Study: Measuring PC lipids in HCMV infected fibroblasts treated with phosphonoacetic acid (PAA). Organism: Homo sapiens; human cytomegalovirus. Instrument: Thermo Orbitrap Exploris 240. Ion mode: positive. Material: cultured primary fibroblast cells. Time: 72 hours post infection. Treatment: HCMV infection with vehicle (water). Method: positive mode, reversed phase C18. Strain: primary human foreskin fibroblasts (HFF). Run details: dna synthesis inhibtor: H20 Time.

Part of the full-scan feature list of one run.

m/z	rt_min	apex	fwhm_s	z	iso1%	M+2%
851.710	11.60	1.2e5	8	-	-	-
967.851	11.60	8.3e4	7	-	-	-
236.173	11.60	6.9e4	21	-	-	-
249.185	11.60	6.3e4	15	-	-	-
722.681	11.62	4.1e5	5	-	-	-
638.587	11.62	2.1e5	6	-	-	-
558.452	11.62	6.4e4	7	-	-	-
651.866	11.63	7.3e4	10	-	-	-
438.379	11.63	7.2e4	19	-	-	-
938.817	11.67	1.5e5	16	-	-	-
515.891	11.67	1.1e5	63	-	-	-
966.848	11.67	8.7e4	13	-	-	-
221.117	11.67	8.4e4	13	-	-	-
834.755	11.68	3.8e5	8	1	54	-
664.603	11.68	2.8e5	9	1	60	-
748.697	11.68	1.5e5	9	1	75	-
669.558	11.68	1.5e5	7	1	50	-
880.832	11.70	6.8e5	6	1	65	24
838.786	11.70	5.7e5	6	1	70	28
866.813	11.70	5.2e5	12	1	59	-
852.801	11.70	4.4e5	6	1	71	29
367.376	11.70	2.7e5	17	-	-	-
801.694	11.70	2.6e5	4	1	48	-
706.650	11.70	2.0e5	6	1	63	-
891.821	11.70	9.8e4	4	-	-	-
656.634	11.71	4.6e5	4	-	-	-
1216.095	11.71	3.6e5	4	1	107	-
1211.141	11.71	2.6e5	4	-	-	-
698.681	11.71	2.0e5	5	-	-	-
479.407	11.71	8.2e4	11	-	-	-
468.005	11.71	7.3e4	8	-	-	-
496.420	11.71	6.9e4	11	-	-	-
741.629	11.73	6.1e5	5	1	49	-
735.547	11.73	4.5e5	5	-	-	-
720.665	11.73	1.7e5	8	-	-	-
1105.899	11.73	1.3e5	5	-	-	-
423.326	11.73	1.2e5	36	-	-	-
947.789	11.73	1.2e5	7	-	-	-
778.554	11.73	7.2e4	6	-	-	-
545.439	11.73	6.7e4	13	-	-	-
695.721	11.73	6.4e4	18	-	-	-
258.270	11.73	6.2e4	43	-	-	-
472.436	11.75	1.7e5	36	-	-	-
678.618	11.75	1.4e5	5	-	-	-
821.190	11.75	9.8e4	25	-	-	-
592.457	11.75	9.8e4	40	-	-	-
946.786	11.75	9.3e4	12	-	-	-
324.247	11.75	9.1e4	12	-	-	-
530.420	11.75	8.0e4	7	-	-	-
394.346	11.75	7.4e4	27	-	-	-
835.239	11.76	9.8e4	24	-	-	-
753.568	11.76	9.4e4	24	-	-	-
489.313	11.76	9.2e4	25	-	-	-
907.261	11.76	8.3e4	17	-	-	-
860.771	11.78	2.5e5	9	1	69	-
827.710	11.79	7.2e5	8	1	68	17
843.684	11.79	2.6e5	7	1	69	-
1600.441	11.79	1.2e5	4	-	-	-
230.211	11.79	1.2e5	19	-	-	-
981.868	11.79	1.1e5	15	-	-	-
467.494	11.79	6.6e4	31	-	-	-
1573.428	11.81	6.2e5	5	1	113	78
896.769	11.81	4.4e5	6	1	59	-
661.532	11.81	4.3e5	5	-	-	-
1035.834	11.81	3.0e5	5	1	48	-
1572.428	11.81	2.6e5	6	-	-	-
386.378	11.81	1.3e5	10	-	-	-
680.703	11.81	9.1e4	11	-	-	-
967.853	11.81	9.1e4	4	-	-	-
520.436	11.81	8.7e4	13	-	-	-
550.410	11.81	8.7e4	13	-	-	-
710.681	11.83	5.7e5	6	1	57	-
1268.127	11.83	5.5e5	4	1	98	-
430.914	11.83	5.0e5	463	-	-	-
1263.172	11.83	4.8e5	5	1	100	-
546.452	11.83	1.5e5	41	-	-	-
596.608	11.83	1.0e5	18	-	-	-
312.326	11.83	9.3e4	27	-	-	-
244.227	11.83	8.1e4	12	-	-	-
695.574	11.84	7.5e5	5	1	45	-
760.694	11.84	5.2e5	9	1	60	-
980.863	11.84	1.7e5	8	-	-	-
746.681	11.86	8.0e5	5	1	55	-
711.548	11.86	2.0e5	4	-	-	-
228.232	11.86	1.6e5	26	-	-	-
512.415	11.86	8.1e4	22	-	-	-
853.726	11.87	7.7e5	9	1	61	-
869.700	11.87	4.0e5	8	1	39	-
928.833	11.87	2.0e5	11	-	-	-
201.204	11.87	1.2e5	26	-	-	-
225.209	11.87	1.2e5	27	-	-	-
1244.001	11.87	1.1e5	5	-	-	-
872.770	11.89	7.3e5	17	1	61	-
1006.878	11.89	2.9e5	6	1	80	-
992.864	11.89	2.1e5	6	-	-	-
964.832	11.89	2.1e5	9	1	94	-
943.851	11.89	1.5e5	18	-	-	-
239.225	11.89	1.3e5	25	-	-	-
914.817	11.91	2.5e5	18	1	67	-
978.849	11.91	1.9e5	5	-	-	-
